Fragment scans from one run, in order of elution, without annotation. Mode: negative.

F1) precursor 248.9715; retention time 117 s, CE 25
[112.9838|38%; 136.9084|2%; 151.0237|2%; 180.9103|24%; 203.0122|2%; 248.9713|100%]

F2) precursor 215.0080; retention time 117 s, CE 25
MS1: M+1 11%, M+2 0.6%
[214.9592|1%; 215.0078|100%; 215.0466|1%; 215.0564|1%; 215.1259|1%]

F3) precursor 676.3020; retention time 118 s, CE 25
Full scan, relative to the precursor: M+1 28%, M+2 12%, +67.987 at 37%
[112.9838|100%; 180.9712|9%]

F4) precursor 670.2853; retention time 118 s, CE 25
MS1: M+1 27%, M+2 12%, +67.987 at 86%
[146.9593|25%; 174.9542|100%]

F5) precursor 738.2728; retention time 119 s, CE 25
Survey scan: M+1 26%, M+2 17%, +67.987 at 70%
[146.9594|7%; 174.9542|100%; 242.9413|11%]

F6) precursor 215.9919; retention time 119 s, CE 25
[144.0072|2%; 215.9913|100%]

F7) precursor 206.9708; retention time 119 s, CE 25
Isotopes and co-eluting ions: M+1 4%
[118.9913|14%; 162.9810|100%; 206.9708|46%]

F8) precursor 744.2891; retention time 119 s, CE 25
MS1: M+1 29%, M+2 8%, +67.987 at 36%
[112.9838|100%; 180.9704|9%; 248.8969|10%; 248.9582|4%]

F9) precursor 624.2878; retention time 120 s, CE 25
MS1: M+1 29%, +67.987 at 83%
[101.0227|81%; 102.9551|13%; 128.9578|81%; 153.1673|8%; 255.2304|61%; 268.7757|8%; 383.2103|8%; 480.3064|100%; 564.3194|11%]

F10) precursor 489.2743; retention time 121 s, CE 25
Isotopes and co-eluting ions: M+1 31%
[226.8338|5%; 283.1084|100%; 489.2794|7%]

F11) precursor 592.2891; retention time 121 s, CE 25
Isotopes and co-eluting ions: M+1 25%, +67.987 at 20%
[96.9583|100%; 327.2295|6%]

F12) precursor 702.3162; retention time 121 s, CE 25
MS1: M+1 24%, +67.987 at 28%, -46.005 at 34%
[112.9839|100%; 246.9475|5%; 427.0542|6%; 440.6737|5%]

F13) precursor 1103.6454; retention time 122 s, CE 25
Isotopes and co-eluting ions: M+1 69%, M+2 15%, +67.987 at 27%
[112.9838|100%; 255.2315|5%; 480.3074|17%]

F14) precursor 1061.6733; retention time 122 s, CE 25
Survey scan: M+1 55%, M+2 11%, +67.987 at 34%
[231.2514|4%; 255.2305|35%; 281.2464|75%; 480.3063|100%; 506.3220|84%; 540.3220|5%; 566.3402|9%]

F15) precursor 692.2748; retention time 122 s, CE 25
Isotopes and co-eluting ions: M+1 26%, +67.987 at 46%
[102.9550|5%; 112.9838|100%; 128.9567|5%; 171.1012|12%; 253.2141|5%; 255.2308|6%; 480.3083|10%]

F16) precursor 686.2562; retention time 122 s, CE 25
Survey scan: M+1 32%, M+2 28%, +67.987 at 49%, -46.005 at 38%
[96.9582|12%; 102.9472|27%; 145.9403|8%; 146.9367|100%; 190.9265|37%; 342.0031|12%; 536.2422|33%; 580.2308|45%; 581.2333|14%; 626.2366|26%]

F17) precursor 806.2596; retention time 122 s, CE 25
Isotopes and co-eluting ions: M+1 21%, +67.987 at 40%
[112.9836|4%; 146.9591|4%; 174.9541|100%; 242.9417|37%; 310.9295|5%]

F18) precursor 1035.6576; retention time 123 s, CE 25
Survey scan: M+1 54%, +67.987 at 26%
[255.2311|38%; 480.3064|100%; 540.3276|8%]

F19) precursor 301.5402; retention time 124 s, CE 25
[87.6487|26%; 100.7540|30%; 131.2658|26%; 170.2765|28%; 226.6956|100%; 266.9659|29%]

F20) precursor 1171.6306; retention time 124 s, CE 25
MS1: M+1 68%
[112.9838|100%; 180.9712|10%; 226.8466|5%; 226.8730|9%; 480.3054|8%]

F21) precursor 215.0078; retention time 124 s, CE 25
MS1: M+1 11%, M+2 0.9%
[215.0079|100%; 215.0471|1%; 215.0571|1%]

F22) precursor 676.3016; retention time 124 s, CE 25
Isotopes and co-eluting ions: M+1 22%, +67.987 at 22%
[112.9838|100%; 180.9713|9%]

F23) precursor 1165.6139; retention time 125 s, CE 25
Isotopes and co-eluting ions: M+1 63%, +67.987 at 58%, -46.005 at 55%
[146.9593|19%; 174.9541|100%]

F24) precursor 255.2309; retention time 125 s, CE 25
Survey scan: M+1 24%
[158.9496|2%; 163.1613|2%; 168.0246|2%; 186.9271|6%; 208.9323|3%; 208.9678|6%; 211.1674|3%; 255.2309|100%]

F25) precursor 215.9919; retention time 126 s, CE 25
[144.0068|2%; 215.9917|100%]

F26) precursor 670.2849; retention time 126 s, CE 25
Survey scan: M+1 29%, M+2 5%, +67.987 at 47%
[146.9593|27%; 174.9542|100%]

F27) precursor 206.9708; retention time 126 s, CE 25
[118.9911|16%; 162.9810|100%; 206.9708|47%]

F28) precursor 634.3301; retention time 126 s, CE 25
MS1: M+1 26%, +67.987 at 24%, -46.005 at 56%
[112.9838|100%; 171.1004|41%; 255.2307|18%]

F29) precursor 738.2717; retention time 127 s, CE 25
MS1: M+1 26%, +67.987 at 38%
[146.9592|6%; 174.9542|100%; 242.9417|10%]

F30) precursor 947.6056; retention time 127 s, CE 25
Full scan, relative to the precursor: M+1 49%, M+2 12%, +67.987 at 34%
[196.0364|6%; 255.2311|74%; 452.2755|100%]

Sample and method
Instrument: Thermo Q Exactive Plus Orbitrap
Method: negative mode, reversed phase C18
Run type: pooled QC
Sample: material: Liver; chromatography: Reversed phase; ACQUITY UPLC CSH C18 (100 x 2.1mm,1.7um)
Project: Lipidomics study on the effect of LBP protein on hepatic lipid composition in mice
